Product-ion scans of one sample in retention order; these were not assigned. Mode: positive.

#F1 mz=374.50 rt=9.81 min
[71.0354, 50]; [73.0322, 20]
[88.0626, 59]; [90.0606, 27]
[105.0890, 17]; [107.0837, 7]
[124.0398, 9]; [177.0404, 100]
[179.0372, 91]; [181.0340, 28]
[181.0472, 9]; [194.0711, 7]
[230.0439, 8]; [232.0400, 9]
[240.2307, 16]; [283.0448, 8]
[283.0543, 9]; [285.0488, 14]
[286.2169, 8]; [287.0384, 17]
[336.0494, 8]; [338.0460, 12]

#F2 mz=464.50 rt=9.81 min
[71.0342, 10]; [88.0613, 14]
[90.0593, 9]; [177.0404, 100]
[179.0391, 81]; [181.0340, 30]
[194.0671, 11]; [196.0647, 10]
[230.0460, 16]; [232.0443, 21]
[234.0425, 12]; [283.0496, 31]
[285.0464, 36]; [287.0456, 22]
[336.0468, 17]; [338.0511, 29]
[340.0406, 25]; [340.0536, 24]
[342.0385, 13]; [342.0516, 9]
[391.0524, 11]; [393.0465, 9]

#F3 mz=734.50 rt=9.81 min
[283.0472, 23]; [285.0441, 36]
[287.0408, 24]; [336.0494, 55]
[338.0486, 100]; [340.0458, 80]
[342.0412, 35]; [389.0550, 19]
[389.0606, 17]; [391.0496, 52]
[393.0493, 49]; [395.0457, 23]
[442.0589, 20]; [444.0541, 47]
[446.0538, 53]; [448.0460, 33]
[448.0519, 36]; [450.0486, 16]
[497.0588, 25]; [499.0545, 28]
[501.0543, 21]; [503.0518, 12]

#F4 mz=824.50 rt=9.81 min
[336.0494, 25]; [338.0486, 39]
[340.0432, 35]; [391.0552, 43]
[393.0437, 35]; [395.0457, 21]
[442.0589, 21]; [444.0541, 77]
[446.0538, 76]; [448.0519, 49]
[495.0607, 27]; [497.0619, 83]
[499.0577, 100]; [501.0511, 61]
[503.0454, 25]; [550.0631, 25]
[551.0593, 23]; [552.0598, 37]
[554.0633, 24]; [603.0646, 19]
[605.0615, 28]; [607.0582, 22]

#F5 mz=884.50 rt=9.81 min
[444.0571, 36]; [445.0563, 59]
[446.0538, 70]; [447.0523, 45]
[471.5573, 45]; [472.5502, 56]
[473.5411, 38]; [473.5534, 39]
[498.0562, 36]; [499.0545, 69]
[500.0508, 39]; [501.0543, 42]
[551.0593, 84]; [552.0531, 90]
[553.0610, 100]; [554.0533, 81]
[555.0665, 48]; [604.0592, 36]
[605.0580, 54]; [606.0612, 64]
[607.0512, 54]; [608.0595, 37]

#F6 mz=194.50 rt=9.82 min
[65.0358, 9]; [67.9304, 8]
[67.9327, 14]; [72.0411, 10]
[72.0435, 11]; [77.0358, 7]
[77.0383, 7]; [90.8978, 9]
[90.9005, 14]; [91.0526, 97]
[92.0567, 7]; [108.9586, 13]
[119.0467, 100]; [120.0507, 8]
[120.0538, 7]; [131.9249, 9]
[131.9281, 8]; [135.0407, 7]
[135.0423, 7]; [192.1286, 15]
[192.1364, 28]; [192.1422, 15]

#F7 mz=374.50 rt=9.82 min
[71.0354, 43]; [71.0402, 13]
[73.0310, 14]; [75.0249, 13]
[88.0613, 33]; [90.0593, 12]
[105.0889, 12]; [177.0403, 81]
[179.0372, 67]; [181.0339, 27]
[196.0627, 7]; [230.0480, 9]
[232.0398, 8]; [234.0359, 8]
[240.2284, 100]; [241.2329, 16]
[283.0541, 7]; [285.0439, 17]
[286.2120, 9]; [287.0406, 8]
[338.0457, 9]; [340.0352, 7]

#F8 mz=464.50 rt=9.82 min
[71.0331, 14]; [88.0639, 20]
[177.0440, 97]; [179.0391, 100]
[181.0339, 34]; [194.0670, 12]
[196.0647, 15]; [230.0480, 17]
[232.0356, 23]; [234.0359, 13]
[283.0494, 24]; [285.0439, 44]
[287.0383, 24]; [289.0348, 11]
[336.0518, 17]; [338.0432, 29]
[340.0404, 26]; [340.0534, 26]
[342.0462, 13]; [391.0550, 11]
[393.0491, 11]; [444.0568, 9]

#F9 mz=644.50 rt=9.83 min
[177.0459, 32]; [179.0409, 36]
[232.0420, 18]; [283.0446, 29]
[285.0415, 52]; [287.0430, 30]
[336.0544, 34]; [337.0454, 27]
[338.0483, 100]; [339.0450, 37]
[340.0456, 70]; [342.0462, 25]
[391.0522, 42]; [392.0542, 24]
[393.0463, 36]; [395.0427, 20]
[444.0508, 23]; [446.0475, 24]

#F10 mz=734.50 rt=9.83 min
[283.0470, 22]; [285.0439, 34]
[287.0430, 23]; [336.0518, 68]
[338.0457, 100]; [340.0430, 90]
[342.0410, 43]; [389.0548, 22]
[391.0494, 62]; [393.0491, 53]
[395.0483, 27]; [442.0586, 23]
[444.0538, 58]; [446.0505, 59]
[448.0517, 42]; [450.0423, 12]
[450.0483, 14]; [497.0553, 24]
[499.0542, 27]; [499.0605, 24]
[501.0508, 22]; [503.0514, 13]

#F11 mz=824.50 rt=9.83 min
[338.0509, 31]; [391.0522, 35]
[393.0547, 27]; [444.0508, 70]
[446.0535, 70]; [448.0457, 37]
[495.0604, 30]; [497.0584, 76]
[499.0573, 100]; [501.0571, 59]
[503.0514, 28]; [550.0660, 36]
[551.0623, 38]; [552.0593, 62]
[554.0530, 30]; [603.0573, 30]
[603.0781, 28]; [604.0588, 30]
[605.0611, 42]; [607.0543, 30]
[711.0699, 28]

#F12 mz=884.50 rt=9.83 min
[444.0508, 43]; [445.0590, 54]
[446.0475, 74]; [447.0431, 38]
[470.5528, 37]; [471.5508, 50]
[472.5499, 57]; [473.5469, 58]
[498.0558, 42]; [499.0542, 54]
[500.0599, 42]; [551.0623, 79]
[552.0593, 100]; [553.0574, 97]
[554.0596, 91]; [555.0494, 60]
[604.0623, 45]; [605.0680, 49]
[606.0677, 59]; [607.0612, 65]
[608.0591, 44]; [714.0520, 37]

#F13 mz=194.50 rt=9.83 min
[65.0369, 11]; [67.9304, 11]
[67.9351, 15]; [71.0378, 6]
[72.0424, 15]; [77.0333, 8]
[90.9032, 8]; [91.0526, 83]
[92.0513, 5]; [92.0567, 8]
[92.8991, 6]; [97.9667, 5]
[100.0734, 5]; [103.9080, 6]
[107.0472, 6]; [108.9572, 8]
[119.0467, 100]; [120.0476, 9]
[131.9281, 7]; [135.0407, 10]
[149.0226, 7]; [192.1344, 32]

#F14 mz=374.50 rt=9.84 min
[71.0366, 24]; [73.0347, 7]
[75.0225, 8]; [88.0613, 32]
[88.0679, 6]; [90.0593, 11]
[105.0861, 9]; [107.0851, 6]
[124.0366, 6]; [177.0422, 80]
[179.0391, 67]; [181.0320, 23]
[232.0399, 6]; [240.2306, 100]
[241.2330, 15]; [283.0494, 9]
[285.0463, 9]; [286.2097, 6]
[286.2216, 7]; [287.0383, 9]
[338.0484, 10]; [340.0509, 6]

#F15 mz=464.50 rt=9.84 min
[71.0342, 19]; [88.0613, 19]
[177.0403, 85]; [179.0391, 100]
[179.0523, 14]; [181.0377, 27]
[194.0671, 11]; [196.0607, 12]
[196.0686, 10]; [230.0395, 19]
[232.0463, 21]; [234.0403, 12]
[283.0494, 25]; [285.0463, 42]
[287.0431, 24]; [289.0396, 10]
[336.0570, 14]; [338.0432, 39]
[340.0405, 25]; [340.0535, 25]
[342.0436, 12]; [391.0466, 10]

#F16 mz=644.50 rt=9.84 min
[177.0422, 40]; [179.0372, 31]
[283.0447, 28]; [285.0416, 40]
[287.0455, 29]; [336.0467, 34]
[338.0484, 100]; [339.0476, 32]
[340.0483, 66]; [342.0384, 24]
[391.0522, 41]; [392.0459, 22]
[393.0463, 47]; [444.0509, 26]
[446.0536, 39]

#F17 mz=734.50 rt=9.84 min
[283.0471, 25]; [285.0439, 38]
[287.0407, 25]; [336.0518, 72]
[338.0484, 100]; [340.0431, 88]
[342.0436, 47]; [389.0493, 21]
[389.0548, 28]; [391.0494, 66]
[393.0491, 62]; [395.0455, 30]
[442.0587, 22]; [444.0539, 56]
[446.0506, 60]; [448.0487, 43]
[450.0484, 16]; [495.0605, 9]
[497.0554, 23]; [499.0511, 29]
[501.0509, 28]; [503.0452, 14]

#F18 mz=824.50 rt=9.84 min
[336.0518, 27]; [338.0484, 45]
[340.0483, 35]; [391.0522, 49]
[393.0519, 44]; [442.0558, 29]
[444.0569, 89]; [445.0532, 25]
[446.0536, 95]; [448.0547, 56]
[495.0573, 24]; [497.0554, 83]
[499.0574, 100]; [501.0572, 70]
[503.0420, 31]; [550.0562, 35]
[551.0557, 33]; [552.0594, 45]
[554.0530, 24]; [603.0609, 27]
[605.0646, 48]; [607.0509, 26]

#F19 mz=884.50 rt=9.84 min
[444.0539, 38]; [445.0502, 71]
[446.0536, 63]; [447.0461, 40]
[471.5479, 46]; [472.5561, 56]
[473.5562, 42]; [499.0543, 49]
[525.5604, 39]; [551.0557, 67]
[552.0562, 100]; [553.0574, 91]
[554.0564, 72]; [555.0496, 54]
[604.0623, 42]; [605.0577, 74]
[606.0574, 63]; [607.0613, 64]
[608.0557, 52]; [609.0543, 34]
[713.0649, 46]

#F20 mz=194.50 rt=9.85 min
[65.0359, 9]; [65.0393, 9]
[67.9328, 16]; [67.9352, 8]
[72.0412, 7]; [72.0436, 9]
[77.0372, 9]; [90.9033, 14]
[91.0527, 86]; [92.0527, 8]
[92.0595, 8]; [107.0502, 8]
[108.9602, 9]; [108.9617, 9]
[119.0452, 83]; [119.0483, 100]
[120.0523, 9]; [135.0424, 10]
[135.0441, 10]; [192.1325, 31]
[192.1364, 34]; [192.1481, 8]

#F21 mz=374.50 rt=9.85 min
[71.0367, 14]; [75.0263, 7]
[88.0614, 12]; [90.0594, 5]
[101.0580, 6]; [111.0417, 5]
[129.0553, 5]; [153.1228, 5]
[177.0441, 33]; [179.0391, 31]
[181.0320, 10]; [181.0396, 11]
[183.1772, 5]; [240.2306, 100]
[241.2351, 19]; [283.0446, 5]
[285.0439, 5]; [286.2119, 5]
[286.2215, 9]; [287.0430, 5]
[338.0404, 5]; [338.0534, 5]

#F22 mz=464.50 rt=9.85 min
[71.0331, 13]; [71.0379, 11]
[88.0614, 18]; [177.0403, 100]
[179.0372, 98]; [181.0377, 28]
[194.0651, 9]; [230.0459, 19]
[232.0441, 22]; [234.0381, 10]
[283.0493, 30]; [285.0486, 41]
[287.0406, 28]; [289.0347, 9]
[289.0443, 9]; [336.0568, 15]
[338.0430, 31]; [340.0455, 29]
[342.0382, 12]; [391.0436, 13]
[393.0433, 9]

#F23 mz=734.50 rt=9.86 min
[283.0469, 22]; [285.0439, 30]
[287.0406, 19]; [336.0517, 56]
[338.0456, 100]; [340.0429, 77]
[342.0434, 38]; [389.0518, 21]
[389.0574, 21]; [391.0492, 56]
[393.0461, 53]; [395.0425, 25]
[442.0554, 21]; [444.0536, 53]
[446.0473, 51]; [448.0454, 33]
[448.0514, 34]; [450.0421, 12]
[497.0581, 22]; [499.0539, 24]
[501.0505, 22]; [503.0479, 11]

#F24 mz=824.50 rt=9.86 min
[336.0491, 33]; [338.0482, 62]
[338.0534, 51]; [340.0481, 40]
[391.0520, 64]; [393.0377, 36]
[393.0433, 55]; [393.0517, 54]
[444.0476, 72]; [444.0536, 86]
[444.0684, 42]; [446.0503, 100]
[448.0484, 50]; [497.0518, 70]
[497.0581, 77]; [497.0676, 49]
[499.0508, 90]; [501.0505, 62]
[501.0568, 53]; [501.0631, 37]
[552.0557, 35]; [552.0623, 36]

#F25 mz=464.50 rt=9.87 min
[71.0357, 18]; [88.0615, 18]
[105.0921, 9]; [177.0406, 100]
[179.0394, 96]; [181.0323, 26]
[194.0654, 13]; [196.0630, 8]
[230.0506, 18]; [232.0445, 20]
[234.0385, 12]; [283.0450, 21]
[285.0491, 40]; [287.0435, 27]
[289.0424, 9]; [336.0522, 23]
[338.0436, 30]; [340.0487, 25]
[342.0440, 9]; [391.0471, 8]
[393.0607, 8]

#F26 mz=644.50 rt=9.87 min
[177.0425, 41]; [179.0356, 36]
[283.0545, 26]; [285.0491, 50]
[287.0363, 30]; [287.0482, 26]
[336.0445, 35]; [336.0548, 32]
[337.0511, 25]; [338.0514, 100]
[339.0480, 46]; [340.0461, 70]
[341.0378, 22]; [342.0466, 21]
[391.0498, 35]; [392.0407, 22]
[393.0523, 43]; [395.0431, 25]
[444.0543, 30]; [446.0480, 36]
[448.0522, 24]

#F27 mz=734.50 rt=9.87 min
[283.0474, 23]; [285.0443, 38]
[287.0410, 24]; [336.0497, 66]
[338.0462, 100]; [340.0435, 87]
[342.0414, 42]; [389.0525, 25]
[391.0498, 60]; [393.0468, 58]
[395.0459, 30]; [442.0562, 21]
[444.0543, 51]; [446.0510, 58]
[448.0492, 37]; [450.0399, 13]
[450.0488, 14]; [497.0590, 20]
[499.0547, 23]; [501.0513, 21]
[503.0456, 11]; [503.0519, 10]

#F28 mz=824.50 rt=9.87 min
[338.0488, 34]; [340.0435, 20]
[391.0498, 37]; [393.0439, 33]
[442.0562, 20]; [444.0513, 76]
[446.0510, 78]; [448.0462, 43]
[495.0578, 27]; [497.0590, 87]
[499.0547, 100]; [501.0545, 75]
[503.0551, 32]; [550.0566, 33]
[551.0627, 25]; [552.0533, 50]
[554.0568, 22]; [603.0648, 23]
[605.0582, 42]; [607.0444, 25]
[607.0652, 23]; [711.0668, 21]

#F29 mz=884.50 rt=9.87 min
[444.0573, 43]; [445.0506, 67]
[446.0480, 76]; [447.0465, 49]
[448.0492, 40]; [471.5575, 54]
[472.5565, 66]; [473.5536, 44]
[499.0516, 59]; [500.0573, 43]
[501.0608, 43]; [551.0562, 79]
[552.0566, 100]; [553.0579, 96]
[554.0502, 80]; [555.0467, 66]
[556.0474, 43]; [605.0616, 60]
[606.0648, 55]; [607.0618, 49]
[608.0527, 54]; [713.0579, 39]

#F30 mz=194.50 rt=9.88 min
[65.0359, 8]; [67.9329, 15]
[71.0332, 5]; [72.0413, 10]
[72.0437, 13]; [77.0335, 5]
[77.0397, 8]; [90.8967, 7]
[90.9007, 7]; [90.9034, 8]
[91.0527, 98]; [92.0555, 9]
[92.8992, 9]; [107.0459, 7]
[108.9588, 7]; [119.0469, 100]
[120.0478, 8]; [131.9299, 10]
[135.0409, 8]; [135.0442, 7]
[192.1327, 18]; [192.1366, 34]

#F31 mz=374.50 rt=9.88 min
[71.0356, 46]; [73.0324, 14]
[75.0202, 6]; [75.0251, 12]
[88.0614, 52]; [90.0595, 22]
[105.0877, 22]; [124.0399, 8]
[177.0405, 100]; [179.0393, 95]
[181.0341, 30]; [183.0361, 6]
[194.0692, 7]; [230.0397, 9]
[230.0504, 10]; [232.0444, 12]
[240.2308, 23]; [283.0449, 10]
[285.0417, 16]; [287.0385, 9]
[338.0563, 14]; [340.0458, 9]

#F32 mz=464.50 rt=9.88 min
[71.0344, 13]; [88.0614, 26]
[90.0595, 11]; [177.0405, 83]
[179.0393, 100]; [181.0360, 26]
[194.0673, 10]; [196.0668, 11]
[230.0483, 16]; [232.0422, 22]
[234.0340, 17]; [283.0472, 24]
[285.0465, 36]; [287.0361, 27]
[336.0443, 15]; [338.0511, 33]
[340.0458, 22]; [342.0464, 16]

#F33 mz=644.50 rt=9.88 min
[177.0424, 35]; [179.0393, 40]
[283.0425, 26]; [285.0441, 51]
[287.0385, 29]; [336.0494, 31]
[337.0508, 27]; [338.0486, 100]
[339.0452, 40]; [340.0406, 69]
[342.0464, 28]; [391.0468, 38]
[393.0493, 44]; [444.0570, 28]
[446.0507, 27]; [448.0548, 19]

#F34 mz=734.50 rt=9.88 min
[283.0472, 21]; [285.0417, 31]
[285.0465, 29]; [287.0409, 22]
[336.0494, 65]; [338.0460, 100]
[340.0432, 90]; [342.0412, 45]
[389.0550, 25]; [391.0496, 62]
[393.0493, 56]; [395.0429, 30]
[442.0529, 21]; [442.0618, 21]
[444.0540, 54]; [446.0507, 56]
[448.0489, 41]; [450.0425, 15]
[497.0555, 24]; [499.0512, 28]
[501.0479, 22]; [503.0484, 12]

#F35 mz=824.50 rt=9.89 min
[336.0468, 23]; [338.0460, 48]
[340.0432, 36]; [389.0550, 23]
[391.0524, 47]; [393.0465, 43]
[395.0401, 23]; [442.0529, 30]
[444.0570, 88]; [446.0477, 90]
[448.0548, 46]; [450.0396, 22]
[495.0512, 22]; [497.0555, 82]
[499.0512, 100]; [501.0510, 58]
[503.0484, 27]; [550.0629, 25]
[551.0624, 26]; [552.0496, 34]
[554.0498, 32]; [605.0474, 28]

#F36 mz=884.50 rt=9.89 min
[444.0600, 51]; [445.0473, 52]
[446.0477, 66]; [447.0492, 42]
[471.5541, 49]; [472.5501, 46]
[499.0544, 59]; [500.0475, 40]
[501.0479, 40]; [551.0525, 78]
[552.0463, 84]; [552.0595, 81]
[553.0509, 100]; [554.0498, 78]
[555.0596, 50]; [556.0470, 39]
[604.0555, 49]; [605.0613, 62]
[606.0574, 79]; [607.0544, 71]
[608.0627, 47]; [713.0612, 44]

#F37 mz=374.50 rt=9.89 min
[71.0357, 54]; [71.0416, 9]
[73.0337, 18]; [75.0240, 10]
[88.0616, 54]; [90.0582, 22]
[105.0878, 23]; [107.0869, 10]
[124.0369, 12]; [177.0426, 95]
[179.0376, 100]; [181.0381, 29]
[230.0442, 9]; [232.0381, 10]
[240.2288, 14]; [283.0475, 11]
[285.0396, 15]; [286.2196, 10]
[287.0387, 10]; [336.0522, 8]
[338.0488, 12]; [340.0513, 10]

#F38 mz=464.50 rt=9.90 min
[71.0345, 16]; [88.0602, 23]
[141.0650, 8]; [177.0426, 98]
[179.0376, 100]; [181.0381, 25]
[194.0714, 10]; [196.0631, 9]
[230.0442, 20]; [232.0360, 18]
[232.0467, 22]; [234.0363, 14]
[283.0475, 27]; [285.0420, 40]
[287.0435, 30]; [289.0328, 11]
[336.0522, 18]; [338.0488, 37]
[340.0435, 33]; [342.0440, 16]
[391.0555, 12]

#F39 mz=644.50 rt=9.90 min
[177.0388, 26]; [179.0413, 29]
[285.0443, 40]; [287.0387, 27]
[336.0471, 28]; [337.0511, 22]
[338.0488, 100]; [339.0454, 49]
[340.0435, 61]; [342.0336, 20]
[342.0467, 25]; [391.0555, 34]
[392.0575, 21]; [393.0524, 42]
[444.0454, 29]; [446.0540, 30]

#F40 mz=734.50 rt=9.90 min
[283.0475, 22]; [285.0443, 35]
[287.0411, 22]; [336.0497, 58]
[338.0462, 100]; [340.0435, 80]
[342.0414, 42]; [389.0553, 27]
[391.0499, 61]; [393.0468, 56]
[395.0460, 28]; [442.0591, 21]
[444.0543, 52]; [446.0510, 59]
[448.0492, 42]; [450.0428, 14]
[450.0518, 13]; [495.0609, 9]
[497.0558, 25]; [499.0547, 28]
[501.0482, 22]; [503.0488, 13]

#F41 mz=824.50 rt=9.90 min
[336.0497, 16]; [338.0488, 29]
[340.0487, 20]; [389.0497, 17]
[391.0555, 42]; [393.0468, 39]
[442.0621, 26]; [444.0543, 70]
[446.0510, 74]; [448.0432, 45]
[450.0548, 16]; [495.0672, 22]
[497.0527, 82]; [499.0516, 100]
[501.0545, 62]; [503.0519, 26]
[550.0599, 24]; [551.0529, 18]
[552.0566, 27]; [554.0535, 21]
[605.0616, 27]; [607.0618, 18]

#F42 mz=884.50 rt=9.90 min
[444.0543, 28]; [445.0536, 36]
[446.0450, 52]; [446.0569, 47]
[447.0465, 31]; [471.5513, 36]
[472.5504, 41]; [473.5475, 34]
[498.0563, 30]; [499.0484, 42]
[500.0510, 29]; [550.0632, 26]
[551.0594, 58]; [552.0566, 100]
[553.0546, 82]; [554.0535, 67]
[555.0533, 41]; [579.5604, 27]
[605.0616, 39]; [606.0578, 51]
[607.0583, 46]; [608.0596, 28]

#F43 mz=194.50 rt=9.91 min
[65.0373, 15]; [67.9332, 16]
[72.0416, 10]; [72.0463, 9]
[77.0375, 9]; [90.8996, 12]
[90.9023, 9]; [90.9050, 10]
[91.0530, 94]; [91.0597, 14]
[100.0711, 10]; [108.9577, 10]
[108.9606, 19]; [119.0457, 100]
[120.0497, 11]; [120.0528, 11]
[135.0396, 12]; [135.0429, 16]
[149.0215, 10]; [192.1292, 19]
[192.1351, 29]; [192.1429, 23]

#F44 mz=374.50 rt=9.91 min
[71.0358, 58]; [73.0314, 24]
[75.0266, 21]; [88.0604, 47]
[90.0584, 22]; [105.0836, 12]
[105.0894, 16]; [123.0776, 11]
[177.0390, 100]; [177.0540, 21]
[179.0397, 83]; [181.0364, 40]
[232.0341, 15]; [232.0470, 14]
[240.2269, 39]; [241.2314, 12]
[283.0430, 14]; [285.0446, 25]
[286.2175, 26]; [287.0438, 16]
[338.0465, 19]; [340.0438, 12]

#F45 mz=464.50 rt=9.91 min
[71.0347, 22]; [73.0314, 10]
[88.0617, 27]; [90.0597, 12]
[105.0894, 12]; [177.0446, 92]
[179.0378, 100]; [181.0345, 30]
[194.0657, 10]; [230.0402, 19]
[232.0319, 9]; [232.0405, 24]
[234.0366, 12]; [283.0549, 25]
[285.0470, 36]; [287.0438, 17]
[336.0551, 14]; [338.0439, 28]
[340.0490, 22]; [342.0391, 10]
[342.0522, 10]; [391.0586, 10]

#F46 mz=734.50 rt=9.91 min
[283.0478, 27]; [285.0423, 35]
[287.0390, 25]; [287.0438, 24]
[336.0500, 62]; [338.0465, 100]
[340.0438, 96]; [342.0391, 44]
[389.0528, 25]; [391.0502, 67]
[393.0471, 60]; [395.0435, 30]
[442.0565, 21]; [444.0517, 51]
[446.0484, 63]; [448.0466, 44]
[450.0492, 17]; [495.0582, 11]
[497.0562, 23]; [499.0520, 28]
[501.0486, 24]; [503.0492, 12]

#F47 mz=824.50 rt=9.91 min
[336.0474, 19]; [338.0439, 33]
[338.0543, 31]; [340.0438, 21]
[391.0558, 38]; [393.0443, 33]
[395.0463, 18]; [442.0625, 22]
[444.0547, 66]; [446.0514, 69]
[448.0436, 41]; [495.0582, 25]
[497.0562, 79]; [499.0551, 100]
[501.0517, 73]; [503.0397, 25]
[550.0637, 27]; [552.0536, 44]
[554.0572, 22]; [605.0586, 31]
[607.0622, 23]; [711.0710, 20]

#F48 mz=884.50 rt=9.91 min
[444.0547, 37]; [445.0540, 56]
[446.0544, 53]; [447.0529, 40]
[471.5578, 46]; [472.5477, 47]
[473.5540, 40]; [499.0520, 60]
[500.0576, 40]; [501.0486, 35]
[550.0570, 37]; [551.0599, 63]
[552.0603, 97]; [553.0583, 100]
[554.0472, 76]; [555.0504, 51]
[580.5425, 37]; [605.0586, 55]
[606.0582, 56]; [607.0518, 47]
[608.0600, 40]

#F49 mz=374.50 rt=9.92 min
[71.0336, 48]; [73.0340, 16]
[75.0243, 10]; [88.0619, 56]
[90.0586, 17]; [105.0867, 16]
[107.0858, 7]; [124.0373, 6]
[177.0411, 96]; [179.0380, 100]
[181.0385, 28]; [230.0490, 9]
[232.0387, 7]; [240.2294, 8]
[283.0410, 10]; [283.0528, 12]
[285.0426, 12]; [286.2155, 13]
[287.0393, 10]; [287.0513, 9]
[338.0443, 14]; [340.0520, 10]

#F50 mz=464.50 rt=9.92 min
[71.0336, 21]; [71.0384, 14]
[88.0606, 19]; [90.0572, 8]
[177.0430, 100]; [179.0380, 78]
[181.0366, 30]; [194.0719, 8]
[196.0616, 8]; [230.0405, 11]
[232.0387, 20]; [283.0505, 20]
[285.0450, 32]; [287.0465, 22]
[289.0406, 8]; [336.0607, 15]
[338.0521, 26]; [340.0442, 30]
[342.0421, 12]; [393.0503, 8]
[425.2620, 8]

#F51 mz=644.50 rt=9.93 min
[177.0430, 47]; [179.0399, 47]
[283.0481, 29]; [285.0497, 54]
[287.0465, 43]; [336.0529, 44]
[337.0518, 48]; [338.0495, 100]
[339.0487, 55]; [340.0468, 76]
[341.0385, 24]; [342.0395, 43]
[391.0534, 55]; [393.0531, 47]
[395.0467, 25]; [444.0551, 40]
[446.0548, 43]; [448.0440, 25]

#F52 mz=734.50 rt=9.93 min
[283.0481, 23]; [285.0450, 36]
[287.0441, 22]; [336.0529, 67]
[338.0495, 100]; [340.0442, 91]
[342.0421, 42]; [389.0560, 25]
[391.0506, 63]; [393.0475, 61]
[395.0411, 27]; [442.0600, 24]
[444.0551, 54]; [446.0518, 57]
[448.0500, 46]; [450.0467, 14]
[497.0567, 22]; [497.0630, 22]
[499.0556, 28]; [501.0491, 23]
[501.0554, 21]; [503.0528, 12]

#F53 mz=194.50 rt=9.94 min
[65.0360, 8]; [67.9318, 8]
[67.9353, 8]; [72.0426, 9]
[77.0360, 10]; [77.0398, 9]
[90.8994, 9]; [90.9021, 13]
[91.0501, 69]; [91.0528, 80]
[91.0582, 28]; [92.0583, 7]
[108.9590, 9]; [108.9634, 7]
[119.0486, 100]; [120.0480, 7]
[120.0541, 8]; [135.0427, 12]
[192.1291, 17]; [192.1369, 34]
[192.1408, 25]; [192.1486, 9]

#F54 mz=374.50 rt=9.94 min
[71.0356, 49]; [73.0324, 26]
[75.0239, 16]; [88.0602, 54]
[90.0569, 20]; [105.0892, 13]
[107.0825, 10]; [117.0746, 9]
[177.0426, 100]; [179.0395, 87]
[181.0362, 32]; [194.0656, 11]
[230.0465, 11]; [232.0426, 11]
[240.2268, 17]; [240.2356, 12]
[283.0430, 9]; [283.0549, 13]
[285.0423, 16]; [286.2127, 15]
[338.0492, 11]; [340.0439, 10]

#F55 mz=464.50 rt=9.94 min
[71.0344, 13]; [88.0615, 20]
[177.0408, 92]; [179.0376, 100]
[181.0343, 26]; [194.0656, 8]
[196.0672, 8]; [230.0401, 16]
[232.0426, 17]; [234.0387, 11]
[283.0501, 21]; [285.0494, 28]
[287.0414, 20]; [289.0427, 10]
[336.0526, 15]; [338.0440, 22]
[340.0465, 22]; [342.0366, 11]
[342.0522, 10]; [393.0584, 9]

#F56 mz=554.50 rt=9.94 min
[71.0356, 29]; [88.0615, 19]
[177.0408, 74]; [179.0358, 58]
[181.0381, 26]; [232.0426, 21]
[234.0365, 21]; [283.0454, 44]
[285.0470, 60]; [287.0462, 34]
[336.0552, 51]; [337.0541, 21]
[338.0466, 100]; [339.0510, 35]
[340.0491, 80]; [342.0418, 32]
[391.0392, 22]; [391.0559, 26]
[393.0500, 28]; [444.0638, 24]
[446.0486, 27]

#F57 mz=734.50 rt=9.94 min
[283.0477, 23]; [285.0446, 32]
[287.0390, 19]; [287.0438, 21]
[336.0500, 60]; [338.0466, 100]
[340.0439, 84]; [342.0418, 40]
[389.0558, 21]; [391.0504, 55]
[393.0473, 54]; [395.0436, 26]
[442.0568, 20]; [442.0627, 17]
[444.0519, 50]; [446.0516, 55]
[448.0468, 38]; [450.0464, 14]
[497.0565, 23]; [499.0523, 28]
[501.0521, 23]; [503.0495, 13]

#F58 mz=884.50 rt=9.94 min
[444.0549, 43]; [445.0512, 47]
[446.0516, 55]; [447.0531, 44]
[471.5551, 40]; [472.5480, 50]
[473.5543, 34]; [474.5493, 35]
[498.0571, 36]; [499.0523, 50]
[551.0536, 55]; [551.0702, 62]
[552.0541, 100]; [553.0521, 95]
[554.0576, 83]; [555.0574, 44]
[604.0672, 38]; [605.0626, 61]
[606.0622, 55]; [607.0488, 60]
[608.0571, 47]; [713.0590, 39]

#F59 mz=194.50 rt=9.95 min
[65.0360, 9]; [67.9341, 10]
[72.0426, 8]; [72.9361, 4]
[77.0373, 6]; [90.9008, 6]
[91.0515, 76]; [92.0542, 6]
[107.0460, 5]; [108.9604, 6]
[119.0470, 100]; [120.0495, 9]
[131.9268, 6]; [133.9238, 4]
[135.0377, 9]; [149.0195, 6]
[192.1348, 27]

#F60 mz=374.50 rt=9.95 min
[71.0357, 51]; [73.0325, 16]
[88.0615, 45]; [90.0582, 16]
[105.0878, 17]; [107.0868, 7]
[177.0406, 100]; [177.0538, 14]
[179.0394, 76]; [181.0323, 28]
[194.0674, 8]; [196.0631, 7]
[230.0463, 12]; [232.0381, 9]
[283.0451, 14]; [285.0444, 12]
[286.2077, 8]; [287.0411, 8]
[338.0463, 13]; [340.0357, 7]
[342.0337, 6]; [353.1387, 6]

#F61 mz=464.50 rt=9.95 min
[71.0309, 11]; [71.0357, 14]
[88.0615, 22]; [105.0863, 10]
[177.0406, 100]; [179.0394, 84]
[181.0380, 30]; [194.0674, 13]
[230.0442, 20]; [232.0381, 24]
[232.0489, 21]; [234.0406, 15]
[283.0451, 22]; [283.0546, 24]
[285.0444, 42]; [287.0411, 32]
[289.0352, 10]; [336.0523, 19]
[338.0437, 41]; [340.0461, 23]
[342.0415, 15]; [446.0541, 10]

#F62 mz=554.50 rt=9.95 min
[177.0388, 72]; [179.0356, 53]
[181.0380, 22]; [234.0406, 22]
[283.0475, 33]; [285.0468, 59]
[287.0435, 33]; [336.0471, 35]
[338.0463, 100]; [339.0429, 25]
[340.0461, 65]; [342.0467, 24]
[391.0443, 20]; [391.0583, 24]
[393.0496, 24]; [444.0514, 36]
[446.0511, 24]; [448.0493, 24]
[499.0548, 18]

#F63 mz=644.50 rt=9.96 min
[177.0406, 42]; [179.0413, 33]
[283.0451, 26]; [285.0491, 50]
[287.0459, 33]; [336.0549, 33]
[337.0511, 23]; [338.0489, 100]
[339.0455, 36]; [340.0435, 79]
[341.0431, 19]; [342.0415, 21]
[391.0583, 36]; [392.0491, 23]
[393.0468, 37]; [444.0604, 29]
[446.0451, 31]

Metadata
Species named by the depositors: Water
Sample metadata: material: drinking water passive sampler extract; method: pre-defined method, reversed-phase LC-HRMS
